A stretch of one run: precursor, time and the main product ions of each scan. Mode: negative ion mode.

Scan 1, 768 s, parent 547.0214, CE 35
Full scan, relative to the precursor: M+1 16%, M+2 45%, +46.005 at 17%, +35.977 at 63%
342.9800 (100),
362.9861 (97),
314.9858 (91),
382.9918 (63),
334.9917 (51),
402.9987 (50),
290.9858 (42),
112.9850 (40),
296.9949 (40),
276.9882 (31)

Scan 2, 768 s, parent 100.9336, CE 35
100.9331 (100),
83.9304 (68),
57.0342 (2)

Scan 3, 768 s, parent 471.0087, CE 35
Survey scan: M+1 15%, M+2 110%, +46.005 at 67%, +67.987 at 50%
306.9802 (100),
278.9855 (83),
240.9887 (72),
204.9886 (69),
112.9849 (59),
92.9952 (59),
170.9868 (54),
146.9867 (51),
242.9858 (49),
186.9982 (49)

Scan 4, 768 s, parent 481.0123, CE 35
255.2320 (100),
290.9853 (76),
272.9948 (71),
268.9833 (64),
283.2632 (62),
240.9885 (55),
92.9952 (45),
316.9843 (44),
108.9902 (41),
152.9962 (41)

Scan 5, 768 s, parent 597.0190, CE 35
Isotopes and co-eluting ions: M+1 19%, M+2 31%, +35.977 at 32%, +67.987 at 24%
392.9765 (100),
364.9817 (90),
326.9854 (79),
412.9832 (67),
432.9889 (62),
290.9857 (45),
366.9972 (43),
373.0065 (42),
346.9916 (41),
112.9849 (38)

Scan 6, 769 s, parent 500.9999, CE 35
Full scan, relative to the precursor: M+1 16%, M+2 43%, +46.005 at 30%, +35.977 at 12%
290.9854 (100),
356.9767 (75),
296.9949 (52),
328.9823 (45),
317.0014 (43),
376.9833 (36),
112.9850 (34),
240.9886 (32),
310.9922 (28),
337.0076 (28)

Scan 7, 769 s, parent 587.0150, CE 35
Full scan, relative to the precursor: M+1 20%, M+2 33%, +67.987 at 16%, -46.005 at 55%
402.9788 (100),
422.9851 (45),
352.9816 (33),
442.9918 (26),
112.9850 (16),
288.9889 (16),
354.9805 (15),
374.9856 (15),
308.9960 (14),
318.9992 (14)

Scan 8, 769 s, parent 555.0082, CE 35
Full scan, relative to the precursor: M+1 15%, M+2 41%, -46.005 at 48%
390.9785 (100),
340.9820 (41),
410.9860 (30),
112.9849 (22),
306.9990 (19),
430.9914 (18),
266.9856 (18),
314.9865 (15),
248.9953 (15),
220.9841 (15)

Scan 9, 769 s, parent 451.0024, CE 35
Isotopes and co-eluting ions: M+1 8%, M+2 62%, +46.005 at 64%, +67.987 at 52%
306.9801 (100),
278.9850 (85),
240.9885 (81),
326.9866 (62),
267.0043 (39),
112.9851 (38),
92.9953 (36),
204.9885 (35),
346.9926 (33),
287.0105 (32)

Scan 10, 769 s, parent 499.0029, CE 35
290.9855 (100),
306.9801 (93),
268.9829 (93),
240.9887 (86),
170.9868 (81),
314.9857 (78),
278.9851 (75),
92.9952 (71),
112.9850 (71),
310.9921 (65)

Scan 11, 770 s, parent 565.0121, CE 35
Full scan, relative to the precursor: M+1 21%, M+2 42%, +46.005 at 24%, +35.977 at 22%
314.9854 (100),
352.9817 (99),
400.9832 (95),
380.9764 (93),
341.0011 (66),
334.9918 (54),
361.0071 (52),
381.0126 (51),
420.9901 (50),
264.9890 (45)

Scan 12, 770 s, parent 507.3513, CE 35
507.3504 (100),
96.9595 (23),
112.9849 (4),
283.2632 (4),
266.9860 (3),
92.9951 (3),
274.9923 (3),
146.9869 (3),
246.9987 (3),
170.9870 (3)

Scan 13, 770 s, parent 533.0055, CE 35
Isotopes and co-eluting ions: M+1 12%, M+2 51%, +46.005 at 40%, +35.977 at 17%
340.9818 (100),
368.9764 (92),
302.9854 (85),
329.0012 (66),
388.9825 (59),
290.9852 (51),
322.9917 (47),
308.9951 (44),
112.9850 (41),
216.9891 (37)

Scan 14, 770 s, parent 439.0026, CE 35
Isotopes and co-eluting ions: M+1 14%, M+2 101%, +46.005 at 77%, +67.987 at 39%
266.9850 (100),
228.9886 (81),
178.9922 (70),
294.9800 (68),
216.9886 (67),
146.9868 (65),
170.9867 (62),
314.9868 (59),
173.0022 (58),
92.9953 (57)

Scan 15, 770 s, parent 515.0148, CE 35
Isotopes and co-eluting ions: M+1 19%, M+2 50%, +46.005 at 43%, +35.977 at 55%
350.9860 (100),
330.9799 (99),
302.9854 (87),
322.9919 (54),
370.9921 (48),
264.9885 (41),
112.9849 (41),
284.9953 (41),
146.9869 (39),
278.9853 (35)

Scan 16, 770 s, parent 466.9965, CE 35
266.9851 (100),
228.9887 (89),
96.9596 (83),
256.9834 (79),
278.9849 (77),
170.9867 (74),
216.9885 (69),
302.9859 (64),
146.9868 (63),
92.9952 (60)

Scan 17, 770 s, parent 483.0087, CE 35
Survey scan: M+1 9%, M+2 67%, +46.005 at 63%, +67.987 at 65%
290.9853 (100),
318.9801 (92),
338.9862 (73),
358.9922 (43),
216.9888 (39),
252.9889 (36),
112.9850 (35),
266.9857 (33),
272.9949 (32),
310.9919 (30)

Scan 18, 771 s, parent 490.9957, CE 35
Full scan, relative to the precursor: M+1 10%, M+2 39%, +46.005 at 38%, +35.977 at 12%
366.9787 (100),
316.9822 (40),
282.9994 (39),
204.9885 (39),
262.9926 (35),
242.9859 (33),
92.9952 (29),
112.9851 (28),
146.9870 (27),
266.9862 (26)

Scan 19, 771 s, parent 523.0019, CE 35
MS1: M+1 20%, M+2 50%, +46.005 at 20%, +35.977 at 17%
378.9786 (100),
398.9852 (34),
309.9836 (30),
294.9991 (29),
112.9849 (27),
216.9886 (27),
328.9828 (23),
274.9924 (23),
92.9952 (23),
146.9870 (21)

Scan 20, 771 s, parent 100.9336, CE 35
100.9331 (100),
83.9304 (58)

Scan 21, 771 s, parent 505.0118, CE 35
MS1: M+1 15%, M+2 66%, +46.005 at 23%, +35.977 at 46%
340.9819 (100),
360.9883 (44),
380.9945 (34),
290.9856 (30),
112.9850 (23),
292.9832 (22),
108.9901 (13),
242.9862 (12),
296.9953 (12),
257.0020 (12)

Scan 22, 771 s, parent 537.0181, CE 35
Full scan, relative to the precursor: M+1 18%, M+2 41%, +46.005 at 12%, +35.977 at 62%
352.9818 (100),
372.9881 (73),
112.9850 (37),
392.9944 (32),
302.9856 (27),
146.9868 (24),
254.9859 (21),
204.9886 (20),
266.9850 (18),
413.0005 (17)

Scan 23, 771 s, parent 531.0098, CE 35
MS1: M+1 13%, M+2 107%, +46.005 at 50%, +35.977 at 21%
302.9853 (100),
290.9850 (82),
318.9799 (77),
322.9917 (77),
112.9849 (73),
170.9867 (62),
340.9814 (61),
252.9885 (58),
92.9952 (58),
326.9851 (57)

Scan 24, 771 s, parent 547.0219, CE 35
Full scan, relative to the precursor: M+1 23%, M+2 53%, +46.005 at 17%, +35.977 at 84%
342.9797 (100),
362.9860 (96),
314.9856 (92),
382.9922 (79),
296.9945 (58),
402.9986 (57),
290.9859 (55),
334.9919 (48),
112.9850 (47),
216.9887 (45)

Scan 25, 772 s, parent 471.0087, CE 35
306.9803 (100),
240.9888 (84),
278.9853 (80),
204.9886 (79),
92.9952 (65),
178.9926 (64),
326.9863 (64),
112.9850 (61),
170.9868 (54),
186.9980 (52)

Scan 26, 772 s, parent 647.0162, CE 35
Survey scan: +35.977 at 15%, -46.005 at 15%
376.9818 (100),
382.9910 (76),
402.9980 (58),
414.9787 (49),
442.9736 (43),
326.9852 (42),
396.9883 (40),
112.9849 (40),
266.9854 (37),
462.9802 (35)

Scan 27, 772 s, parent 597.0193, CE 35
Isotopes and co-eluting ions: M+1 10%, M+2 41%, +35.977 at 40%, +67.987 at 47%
392.9770 (100),
364.9818 (92),
326.9854 (77),
432.9895 (65),
412.9836 (59),
346.9915 (52),
332.9952 (45),
108.9901 (40),
276.9890 (39),
314.9858 (38)

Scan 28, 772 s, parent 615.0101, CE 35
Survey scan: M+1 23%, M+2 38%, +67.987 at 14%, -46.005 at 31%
364.9815 (100),
370.9905 (64),
430.9736 (55),
314.9853 (53),
390.9973 (52),
350.9845 (42),
266.9855 (41),
290.9856 (38),
384.9881 (38),
402.9790 (37)

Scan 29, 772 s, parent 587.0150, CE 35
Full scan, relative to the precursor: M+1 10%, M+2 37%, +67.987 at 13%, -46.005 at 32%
402.9787 (100),
422.9856 (54),
352.9823 (35),
442.9911 (33),
112.9850 (26),
146.9868 (20),
354.9803 (19),
372.9882 (17),
266.9859 (17),
462.9975 (16)

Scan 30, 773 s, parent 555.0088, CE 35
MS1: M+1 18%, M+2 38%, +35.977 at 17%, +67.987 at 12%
390.9784 (100),
410.9853 (44),
340.9818 (30),
266.9856 (27),
112.9849 (27),
306.9992 (21),
430.9909 (21),
290.9862 (18),
170.9867 (17),
314.9861 (17)

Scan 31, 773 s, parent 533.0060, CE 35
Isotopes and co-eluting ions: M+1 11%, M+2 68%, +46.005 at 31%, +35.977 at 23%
340.9819 (100),
302.9855 (90),
368.9763 (84),
388.9829 (71),
322.9916 (52),
112.9850 (47),
308.9950 (44),
108.9900 (43),
329.0010 (43),
266.9854 (40)

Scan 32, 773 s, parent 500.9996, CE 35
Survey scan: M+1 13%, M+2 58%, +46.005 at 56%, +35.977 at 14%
290.9851 (100),
356.9766 (58),
297.1520 (47),
328.9823 (45),
296.9953 (43),
376.9830 (40),
317.0010 (39),
112.9850 (37),
310.9913 (33),
240.9889 (30)

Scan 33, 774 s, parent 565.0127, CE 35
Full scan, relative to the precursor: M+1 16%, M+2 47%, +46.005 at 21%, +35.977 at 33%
380.9766 (100),
314.9856 (99),
352.9820 (87),
400.9828 (72),
112.9850 (63),
341.0013 (53),
320.9954 (47),
361.0068 (46),
334.9915 (45),
420.9904 (45)

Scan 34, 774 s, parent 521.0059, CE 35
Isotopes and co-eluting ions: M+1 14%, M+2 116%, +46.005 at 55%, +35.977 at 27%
112.9850 (100),
290.9856 (30),
170.9869 (19),
356.9765 (18),
216.9888 (18),
204.9887 (17),
328.9828 (15),
254.9855 (14),
376.9824 (14),
264.9889 (13)

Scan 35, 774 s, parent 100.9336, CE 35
100.9331 (100),
83.9304 (65),
57.0342 (2)

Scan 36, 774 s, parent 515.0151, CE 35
350.9861 (100),
302.9856 (89),
330.9800 (69),
322.9919 (57),
112.9850 (51),
370.9919 (48),
264.9886 (41),
278.9854 (41),
146.9868 (40),
216.9890 (37)

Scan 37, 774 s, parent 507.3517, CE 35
507.3504 (100),
96.9595 (21),
283.2631 (5),
112.9850 (4),
266.9859 (3),
316.9832 (3),
290.9859 (3),
242.9855 (3),
92.9952 (2),
68.9953 (2)

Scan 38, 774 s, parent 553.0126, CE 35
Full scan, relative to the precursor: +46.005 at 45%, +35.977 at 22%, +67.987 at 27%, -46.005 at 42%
340.9819 (100),
302.9860 (96),
96.9595 (90),
112.9850 (81),
368.9765 (72),
266.9853 (64),
216.9890 (60),
228.9893 (59),
248.9951 (55),
146.9869 (54)

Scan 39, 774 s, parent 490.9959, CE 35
366.9786 (100),
316.9821 (57),
204.9886 (52),
242.9860 (51),
262.9924 (49),
68.9953 (49),
282.9984 (45),
112.9850 (45),
266.9858 (43),
386.9848 (42)

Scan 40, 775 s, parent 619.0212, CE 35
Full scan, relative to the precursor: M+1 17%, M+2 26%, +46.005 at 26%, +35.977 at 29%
414.9789 (100),
434.9853 (49),
364.9818 (34),
112.9849 (31),
454.9921 (30),
216.9888 (22),
384.9870 (21),
266.9854 (20),
474.9964 (20),
345.9828 (19)

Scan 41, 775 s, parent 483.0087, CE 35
290.9854 (100),
318.9800 (86),
338.9861 (68),
358.9922 (42),
266.9856 (37),
272.9947 (37),
252.9887 (36),
112.9851 (34),
108.9900 (30),
310.9921 (29)

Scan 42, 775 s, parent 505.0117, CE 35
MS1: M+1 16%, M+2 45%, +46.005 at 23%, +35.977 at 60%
340.9819 (100),
360.9881 (46),
290.9848 (33),
380.9947 (27),
112.9851 (24),
216.9890 (23),
146.9868 (22),
108.9900 (20),
266.9858 (20),
68.9953 (20)

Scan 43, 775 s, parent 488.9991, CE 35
283.1097 (100),
278.9857 (20),
204.9889 (16),
228.9889 (15),
112.9850 (14),
92.9953 (11),
170.9869 (11),
146.9871 (11),
266.9857 (10),
178.9928 (10)

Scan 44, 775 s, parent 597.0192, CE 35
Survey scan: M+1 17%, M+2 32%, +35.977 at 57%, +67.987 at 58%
364.9818 (100),
392.9771 (95),
432.9891 (62),
326.9851 (61),
112.9849 (59),
412.9831 (55),
346.9910 (54),
290.9859 (48),
264.9893 (41),
216.9888 (38)

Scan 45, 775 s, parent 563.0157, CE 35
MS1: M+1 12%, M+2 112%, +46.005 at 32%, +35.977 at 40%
314.9854 (100),
334.9916 (77),
112.9850 (67),
354.9981 (65),
302.9854 (54),
264.9887 (47),
266.9854 (46),
332.9956 (46),
282.9985 (45),
350.9862 (42)

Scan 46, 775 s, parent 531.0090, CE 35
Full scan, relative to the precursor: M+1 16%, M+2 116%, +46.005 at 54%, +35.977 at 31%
302.9855 (100),
322.9917 (92),
290.9856 (68),
112.9849 (64),
272.9948 (52),
170.9869 (49),
318.9800 (46),
346.9921 (44),
326.9855 (43),
340.9820 (42)

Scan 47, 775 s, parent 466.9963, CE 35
278.9851 (100),
266.9853 (82),
112.9850 (74),
228.9886 (63),
96.9595 (58),
256.9834 (57),
298.9918 (55),
216.9887 (55),
302.9857 (51),
170.9867 (46)

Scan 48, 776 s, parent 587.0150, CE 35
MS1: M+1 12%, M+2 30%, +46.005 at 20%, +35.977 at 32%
402.9790 (100),
422.9853 (48),
112.9850 (39),
352.9821 (35),
266.9853 (29),
442.9907 (25),
254.9865 (20),
339.0061 (20),
354.9797 (19),
248.9951 (19)

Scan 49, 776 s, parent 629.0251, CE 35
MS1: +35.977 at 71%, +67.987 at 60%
376.9816 (100),
404.9766 (84),
424.9837 (76),
358.9913 (66),
444.9885 (60),
338.9853 (53),
112.9849 (53),
464.9950 (41),
340.9817 (40),
302.9855 (39)

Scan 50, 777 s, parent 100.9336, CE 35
100.9330 (100),
83.9304 (65)

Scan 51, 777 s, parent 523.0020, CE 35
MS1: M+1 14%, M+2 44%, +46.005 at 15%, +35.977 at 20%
378.9782 (100),
112.9849 (66),
398.9842 (65),
294.9986 (56),
246.9981 (46),
334.9920 (42),
330.9791 (38),
274.9922 (38),
108.9902 (38),
315.0058 (37)

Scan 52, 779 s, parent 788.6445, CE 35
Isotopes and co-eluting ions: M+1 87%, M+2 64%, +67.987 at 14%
147.9205 (100),
342.8540 (95),
341.8561 (82),
149.9361 (70),
193.9257 (54),
208.8688 (41),
102.9329 (38),
298.8643 (37),
343.8521 (36),
146.9226 (31)

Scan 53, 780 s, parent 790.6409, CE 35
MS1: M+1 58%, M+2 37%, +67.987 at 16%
147.9209 (100),
342.8549 (77),
149.9366 (74),
193.9263 (56),
343.8531 (51),
341.8568 (47),
102.9333 (42),
208.8694 (36),
103.9311 (35),
298.8651 (33)

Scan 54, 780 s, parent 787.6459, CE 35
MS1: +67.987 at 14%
147.9205 (100),
342.8542 (88),
149.9361 (71),
341.8562 (64),
193.9258 (49),
343.8523 (48),
298.8644 (38),
208.8689 (37),
102.9330 (31),
103.9308 (30)

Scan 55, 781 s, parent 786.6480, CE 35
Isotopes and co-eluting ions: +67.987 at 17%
341.8562 (100),
147.9205 (82),
149.9361 (63),
340.8582 (49),
342.8541 (49),
193.9258 (46),
102.9330 (42),
146.9227 (36),
207.8712 (36),
206.8734 (36)

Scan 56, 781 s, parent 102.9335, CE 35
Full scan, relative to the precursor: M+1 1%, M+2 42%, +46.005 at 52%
102.9314 (100),
57.0341 (95),
41.9981 (64),
85.9287 (60),
44.9978 (60),
74.9382 (29),
102.9372 (27)

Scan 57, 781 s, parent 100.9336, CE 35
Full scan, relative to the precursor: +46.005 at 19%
100.9331 (100),
83.9304 (72)

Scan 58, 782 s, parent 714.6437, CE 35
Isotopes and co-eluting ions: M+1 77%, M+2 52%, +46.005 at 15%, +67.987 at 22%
102.9330 (100),
147.9205 (98),
146.9226 (55),
149.9361 (50),
103.9308 (49),
270.8693 (44),
180.8744 (35),
314.8595 (34),
193.9258 (31),
224.8641 (30)

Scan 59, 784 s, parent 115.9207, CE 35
99.9252 (100),
115.9201 (53),
83.9304 (4)

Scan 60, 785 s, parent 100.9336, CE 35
100.9330 (100),
83.9304 (69)

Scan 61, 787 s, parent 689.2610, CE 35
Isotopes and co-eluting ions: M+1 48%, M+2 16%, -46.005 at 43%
147.9208 (100),
149.9364 (51),
103.9310 (50),
102.9331 (49),
193.9262 (32),
146.9230 (26),
78.9586 (18),
174.9556 (16),
119.9258 (13),
224.0690 (10)

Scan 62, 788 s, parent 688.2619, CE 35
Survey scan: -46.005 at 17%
102.9330 (100),
146.9227 (58),
192.9280 (24),
78.9586 (19),
130.9390 (13),
148.9383 (10),
168.0424 (8),
174.9553 (7),
86.9494 (6),
147.9206 (3)

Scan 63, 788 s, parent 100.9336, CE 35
100.9330 (100),
83.9304 (65),
57.0342 (3)

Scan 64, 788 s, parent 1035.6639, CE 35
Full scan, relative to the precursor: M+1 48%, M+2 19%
255.2316 (100),
480.3076 (97),
540.3289 (25),
224.0682 (9)

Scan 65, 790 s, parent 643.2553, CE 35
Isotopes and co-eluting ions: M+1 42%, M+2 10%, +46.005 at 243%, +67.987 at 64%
78.9586 (100),
224.0689 (90),
210.0531 (32),
255.2326 (27),
268.9864 (25),
583.2344 (16),
271.0021 (15),
539.2438 (15),
317.0077 (7),
168.0426 (7)

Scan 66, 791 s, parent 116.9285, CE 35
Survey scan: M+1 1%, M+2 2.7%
99.9252 (100),
116.9278 (55),
100.9253 (3),
73.0290 (3)

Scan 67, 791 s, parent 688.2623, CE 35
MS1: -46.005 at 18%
102.9330 (100),
146.9226 (60),
192.9280 (25),
78.9586 (23),
168.0423 (12),
130.9390 (12),
148.9383 (9),
86.9493 (5),
147.9205 (3)

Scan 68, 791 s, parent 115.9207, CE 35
99.9252 (100),
115.9201 (58),
83.9303 (4),
41.9981 (4)

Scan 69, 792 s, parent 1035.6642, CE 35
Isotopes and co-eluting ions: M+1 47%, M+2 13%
255.2316 (100),
480.3076 (96),
540.3289 (24),
224.0683 (9)

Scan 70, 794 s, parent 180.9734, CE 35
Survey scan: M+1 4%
92.9933 (100),
44.9977 (65),
49.0035 (63),
136.9829 (44),
92.9194 (7),
68.9953 (6),
46.9879 (3),
90.9041 (2)

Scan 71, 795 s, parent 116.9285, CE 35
99.9252 (100),
116.9279 (58),
73.0290 (4)

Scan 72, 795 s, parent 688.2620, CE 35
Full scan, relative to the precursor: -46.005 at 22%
102.9330 (100),
146.9226 (60),
78.9586 (34),
192.9279 (26),
168.0423 (20),
130.9390 (11),
148.9383 (10),
86.9494 (5),
582.2332 (2)

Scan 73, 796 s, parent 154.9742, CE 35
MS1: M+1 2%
66.9941 (100),
110.9837 (44),
44.9977 (21),
64.9785 (2),
154.9736 (2)

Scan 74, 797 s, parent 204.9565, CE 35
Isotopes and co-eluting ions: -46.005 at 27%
158.9504 (100),
140.9398 (8),
92.9953 (8),
44.9977 (6),
116.9952 (6),
79.9570 (4),
120.9900 (4),
70.9936 (3),
156.9547 (3),
68.9954 (3)

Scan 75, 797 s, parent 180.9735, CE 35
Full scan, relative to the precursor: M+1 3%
92.9933 (100),
49.0035 (60),
44.9977 (58),
136.9829 (43),
92.9195 (18),
68.9953 (3),
180.9727 (3),
90.9038 (3),
46.9879 (3)

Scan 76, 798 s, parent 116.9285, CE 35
99.9252 (100),
116.9279 (59),
73.0290 (5)

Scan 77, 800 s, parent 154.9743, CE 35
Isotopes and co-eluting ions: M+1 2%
66.9941 (100),
110.9837 (42),
44.9977 (20),
154.9734 (2)

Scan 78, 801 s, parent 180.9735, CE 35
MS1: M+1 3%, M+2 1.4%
92.9933 (100),
49.0035 (62),
44.9977 (58),
136.9829 (42),
92.9195 (33),
90.9038 (9),
46.9879 (3),
68.9954 (3),
136.9091 (3),
180.9727 (2)

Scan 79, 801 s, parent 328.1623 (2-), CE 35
328.1616 (100),
96.9596 (49),
75.0083 (27),
481.2986 (19),
281.8523 (16),
85.0290 (14),
136.9092 (14),
102.9330 (12),
92.9195 (10),
138.9062 (9)

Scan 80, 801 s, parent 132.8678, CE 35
132.8672 (100),
115.9201 (30),
100.9331 (25),
44.9978 (10),
99.9255 (10),
43.0185 (6),
43.9122 (5),
50.9179 (5),
46.0188 (5)

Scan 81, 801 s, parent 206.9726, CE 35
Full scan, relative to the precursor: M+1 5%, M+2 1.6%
75.0027 (100),
44.9977 (96),
118.9924 (91),
162.9821 (46),
94.9924 (6),
160.9463 (6),
61.9879 (6),
92.9953 (5),
73.0292 (4),
206.9718 (3)

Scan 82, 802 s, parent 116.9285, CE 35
99.9252 (100),
116.9279 (54),
73.0290 (4)

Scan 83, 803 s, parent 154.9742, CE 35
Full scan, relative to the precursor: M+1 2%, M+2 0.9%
66.9941 (100),
110.9837 (43),
44.9977 (20),
64.9784 (3),
154.9735 (2)

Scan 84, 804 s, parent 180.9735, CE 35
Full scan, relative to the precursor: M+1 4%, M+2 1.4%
92.9932 (100),
49.0035 (57),
44.9977 (55),
92.9194 (47),
136.9829 (44),
90.9038 (11),
136.9091 (4),
46.9879 (2),
180.9725 (2)

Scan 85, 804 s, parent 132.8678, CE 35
132.8671 (100),
115.9201 (13),
100.9330 (12),
44.9978 (7),
92.9953 (6),
50.9275 (4),
99.9251 (4),
59.0134 (4),
86.9067 (4)

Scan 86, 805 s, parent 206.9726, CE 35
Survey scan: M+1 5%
44.9977 (100),
75.0027 (99),
118.9924 (89),
162.9821 (47),
61.9879 (7),
94.9925 (6),
92.9952 (4),
73.0291 (4),
206.9714 (4),
116.9953 (3)

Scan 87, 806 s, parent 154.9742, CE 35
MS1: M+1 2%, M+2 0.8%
66.9941 (100),
110.9837 (43),
44.9977 (20),
64.9784 (2)

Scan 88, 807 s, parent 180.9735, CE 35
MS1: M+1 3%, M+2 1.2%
92.9933 (100),
49.0035 (59),
92.9194 (58),
44.9977 (56),
136.9829 (41),
90.9038 (13),
136.9092 (5),
46.9879 (3),
180.9728 (3)

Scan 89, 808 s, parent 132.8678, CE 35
132.8672 (100),
115.9200 (17),
100.9331 (13),
99.9254 (8),
92.9953 (5),
75.0084 (3),
43.0220 (3),
97.9912 (3),
105.1000 (3)

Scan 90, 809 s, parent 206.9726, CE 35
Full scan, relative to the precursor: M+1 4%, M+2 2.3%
75.0028 (100),
44.9978 (91),
118.9924 (84),
162.9822 (39),
61.9879 (8),
94.9925 (6),
92.9952 (4),
73.0291 (4),
206.9715 (3),
68.9954 (3)

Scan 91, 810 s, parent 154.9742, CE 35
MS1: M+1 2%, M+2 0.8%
66.9941 (100),
110.9837 (41),
44.9977 (19),
64.9784 (2),
154.9734 (2)

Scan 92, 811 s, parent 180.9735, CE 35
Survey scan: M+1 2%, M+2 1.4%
92.9933 (100),
49.0035 (60),
44.9977 (59),
92.9195 (58),
136.9829 (40),
90.9038 (14),
136.9092 (4),
180.9727 (3),
68.9953 (2)

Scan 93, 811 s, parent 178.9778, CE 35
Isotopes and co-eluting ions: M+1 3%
44.9977 (100),
90.9976 (52),
134.9873 (26),
47.0079 (25),
90.9241 (16),
68.9954 (6),
94.9925 (5),
92.9954 (3),
88.9086 (3),
108.9903 (3)

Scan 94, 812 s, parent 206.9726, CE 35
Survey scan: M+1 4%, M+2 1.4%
75.0028 (100),
44.9977 (95),
118.9924 (91),
162.9821 (43),
61.9879 (8),
94.9925 (7),
127.8696 (6),
73.0290 (5),
206.9714 (4),
101.9403 (4)

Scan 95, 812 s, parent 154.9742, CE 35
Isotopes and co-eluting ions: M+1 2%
66.9941 (100),
110.9838 (41),
44.9977 (20),
154.9735 (2)

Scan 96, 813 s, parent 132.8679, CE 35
132.8671 (100),
115.9200 (45),
100.9330 (37),
99.9253 (15),
92.9953 (8),
44.9978 (7),
63.0702 (4),
66.9266 (4),
40.9187 (4)

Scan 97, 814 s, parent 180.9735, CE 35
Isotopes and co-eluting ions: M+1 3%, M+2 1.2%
92.9932 (100),
44.9977 (65),
49.0035 (64),
92.9194 (57),
136.9829 (44),
90.9039 (14),
136.9091 (4),
68.9953 (3),
180.9728 (3),
46.9878 (3)

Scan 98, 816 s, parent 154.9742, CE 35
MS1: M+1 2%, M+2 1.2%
66.9941 (100),
110.9838 (45),
44.9977 (19)

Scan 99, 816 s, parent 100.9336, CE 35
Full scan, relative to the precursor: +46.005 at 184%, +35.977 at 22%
100.9331 (100),
83.9304 (68),
57.0341 (5),
44.9978 (3),
41.0029 (3)

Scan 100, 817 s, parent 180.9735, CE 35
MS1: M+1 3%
92.9932 (100),
49.0035 (67),
44.9977 (67),
92.9194 (57),
136.9829 (43),
90.9038 (13),
136.9091 (5),
68.9953 (4),
46.9879 (4)

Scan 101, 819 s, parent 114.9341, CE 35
97.9308 (100),
114.9334 (54),
68.9953 (4)

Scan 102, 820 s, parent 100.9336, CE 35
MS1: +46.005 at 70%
100.9330 (100),
83.9304 (63),
57.0341 (4),
41.0029 (2)

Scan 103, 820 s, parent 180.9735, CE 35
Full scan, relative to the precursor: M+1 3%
92.9933 (100),
44.9977 (73),
92.9195 (67),
49.0035 (62),
136.9829 (43),
90.9038 (15),
68.9953 (6),
136.9092 (4),
46.9880 (3),
180.9726 (3)

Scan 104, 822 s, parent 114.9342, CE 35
97.9307 (100),
114.9334 (57),
68.9953 (4)

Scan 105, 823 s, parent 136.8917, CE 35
44.9978 (100),
136.8911 (13),
99.9253 (10),
93.0341 (3)

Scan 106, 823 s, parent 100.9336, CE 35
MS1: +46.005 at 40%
100.9330 (100),
83.9304 (59),
57.0341 (2)

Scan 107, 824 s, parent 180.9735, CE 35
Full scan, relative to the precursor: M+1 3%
92.9933 (100),
44.9977 (81),
49.0035 (66),
92.9195 (55),
136.9830 (40),
90.9039 (13),
68.9953 (9),
136.9093 (4),
46.9879 (4),
180.9731 (2)

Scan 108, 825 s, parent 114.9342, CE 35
97.9308 (100),
114.9334 (59),
68.9953 (3)

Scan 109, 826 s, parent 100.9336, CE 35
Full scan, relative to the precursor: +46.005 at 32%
100.9331 (100),
83.9304 (56),
57.0342 (3)

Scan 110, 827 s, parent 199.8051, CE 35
162.8383 (100),
164.8353 (88),
99.9252 (28),
199.8041 (23),
114.9509 (18),
115.9508 (10),
98.9561 (8),
93.9086 (6),
109.9024 (6),
96.9404 (5)

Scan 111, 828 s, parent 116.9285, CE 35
99.9252 (100),
116.9279 (60)

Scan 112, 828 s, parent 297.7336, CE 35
134.8940 (100),
136.8911 (36),
91.9117 (6),
99.9253 (3),
135.9013 (3)

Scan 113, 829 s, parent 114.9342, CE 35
97.9308 (100),
114.9334 (59)

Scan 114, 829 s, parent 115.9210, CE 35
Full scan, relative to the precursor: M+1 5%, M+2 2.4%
99.9252 (100),
115.9201 (52),
83.9304 (4)

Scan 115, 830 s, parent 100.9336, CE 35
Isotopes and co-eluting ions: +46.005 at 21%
100.9330 (100),
83.9304 (65),
57.0341 (2)

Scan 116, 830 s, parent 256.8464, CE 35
116.9279 (100),
99.9252 (7)

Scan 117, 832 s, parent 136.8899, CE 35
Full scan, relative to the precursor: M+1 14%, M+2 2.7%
44.9977 (100),
136.8911 (12),
99.9252 (9),
93.0340 (3)

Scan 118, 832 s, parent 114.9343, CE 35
97.9308 (100),
114.9334 (61)

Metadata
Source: Homo sapiens
Acquired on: Thermo Orbitrap Fusion Lumos Tribrid
Run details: time: day 28 after CAR T infusion; clinical group: leukemia, long-term responder to CD19 CAR T therapy; material: bone marrow serum; method: reversed-phase negative; treatment: CD19 CAR T cell therapy; sample source: Bone marrow serum
Dataset: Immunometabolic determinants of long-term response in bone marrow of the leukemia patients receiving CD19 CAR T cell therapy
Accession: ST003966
